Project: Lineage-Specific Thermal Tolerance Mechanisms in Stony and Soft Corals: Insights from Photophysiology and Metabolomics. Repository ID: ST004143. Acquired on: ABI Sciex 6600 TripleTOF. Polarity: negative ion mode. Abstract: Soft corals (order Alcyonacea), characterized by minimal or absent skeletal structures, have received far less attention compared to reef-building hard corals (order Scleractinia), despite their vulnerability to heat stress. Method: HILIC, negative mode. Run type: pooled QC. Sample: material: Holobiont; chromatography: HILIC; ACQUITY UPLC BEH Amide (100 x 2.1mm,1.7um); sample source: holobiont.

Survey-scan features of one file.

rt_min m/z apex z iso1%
5.71 489.227 3.4e3 - -
5.71 683.403 2.9e3 - -
5.71 642.350 2.4e3 - -
5.72 360.152 3.9e3 - -
5.73 184.108 1.4e4 1 10
5.73 187.107 1.2e4 1 10
5.73 157.096 7.7e3 - -
5.73 130.050 3.9e3 - -
5.73 259.012 3.5e3 - -
5.73 232.092 2.7e3 - -
5.74 157.061 2.4e4 1 7
5.74 146.081 1.2e4 1 5
5.74 60.993 6.8e3 - -
5.74 225.097 3.0e3 - -
5.74 101.024 2.5e3 - -
5.75 220.117 1.1e4 - -
5.75 186.087 1.0e4 - -
5.75 118.050 5.9e3 - -
5.75 195.049 5.8e3 - -
5.75 222.097 3.3e3 - -
5.75 160.097 2.7e3 - -
5.75 168.076 2.4e3 - -
5.76 94.980 2.4e3 - -
5.77 196.107 5.0e3 - -
5.77 221.059 3.9e3 - -
5.77 505.209 3.5e3 - -
5.77 330.163 3.4e3 - -
5.77 93.045 3.2e3 - -
5.77 428.283 2.8e3 - -
5.77 137.035 2.4e3 - -
5.78 421.169 9.7e3 1 24
5.78 407.153 3.1e3 - -
5.78 445.221 2.5e3 - -
5.78 505.203 2.2e3 - -
5.80 218.029 8.8e3 - -
5.80 258.180 6.8e3 1 14
5.80 365.132 3.6e3 - -
5.81 185.055 1.3e4 1 8
5.81 149.071 8.2e3 1 8
5.81 179.978 6.3e3 - -
5.81 225.086 6.1e3 - -
5.81 114.055 4.6e3 - -
5.81 629.352 3.5e3 - -
5.81 325.092 3.1e3 - -
5.81 167.045 2.8e3 - -
5.81 627.377 2.6e3 - -
5.81 167.081 2.5e3 - -
5.81 428.246 2.2e3 - -
5.82 319.110 2.7e3 - -
5.82 629.359 2.7e3 - -
5.82 265.078 2.6e3 - -
5.83 339.032 6.1e3 - -
5.83 316.050 4.9e3 - -
5.83 399.050 4.3e3 - -
5.83 421.026 3.6e3 - -
5.83 600.326 2.2e3 - -
5.84 641.394 3.2e3 - -
5.84 401.197 2.6e3 1 13
5.85 158.044 1.7e4 1 7
5.85 642.340 1.3e4 1 32
5.85 337.902 6.1e3 - -
5.85 602.345 3.6e3 1 23
5.85 209.065 2.8e3 - -
5.86 194.904 2.8e3 - -
5.87 404.100 1.8e4 1 13
5.88 401.126 7.0e3 1 15
5.88 363.087 3.5e3 - -
5.89 122.966 8.3e3 - -
5.89 423.107 6.6e3 - -
5.89 166.956 3.2e3 - -
5.89 240.962 2.7e3 - -
5.89 264.977 2.2e3 - -
5.90 294.901 3.3e4 - -
5.90 228.930 3.0e4 - -
5.90 376.903 3.0e4 - -
5.90 400.863 2.9e4 - -
5.90 334.892 2.1e4 - -
5.90 416.895 2.0e4 - -
5.90 440.856 1.6e4 - -
5.90 612.790 1.3e4 - -
5.90 506.826 1.2e4 - -
5.90 824.717 1.1e4 - -
5.90 546.820 7.7e3 - -
5.90 930.678 5.8e3 - -
5.90 840.745 5.3e3 - -
5.90 652.781 4.4e3 - -
5.90 378.878 4.3e3 - -
5.90 484.838 3.1e3 - -
5.90 100.985 2.9e3 - -
5.90 306.987 2.9e3 - -
5.90 241.016 2.8e3 - -
5.90 505.108 2.6e3 - -
5.90 322.965 2.4e3 - -
5.90 162.959 2.3e3 - -
5.90 256.993 2.2e3 - -
5.90 356.900 2.2e3 - -
5.91 392.933 3.9e4 - -
5.91 310.932 3.3e4 - -
5.91 458.903 2.8e4 - -
5.91 498.896 1.6e4 1 19
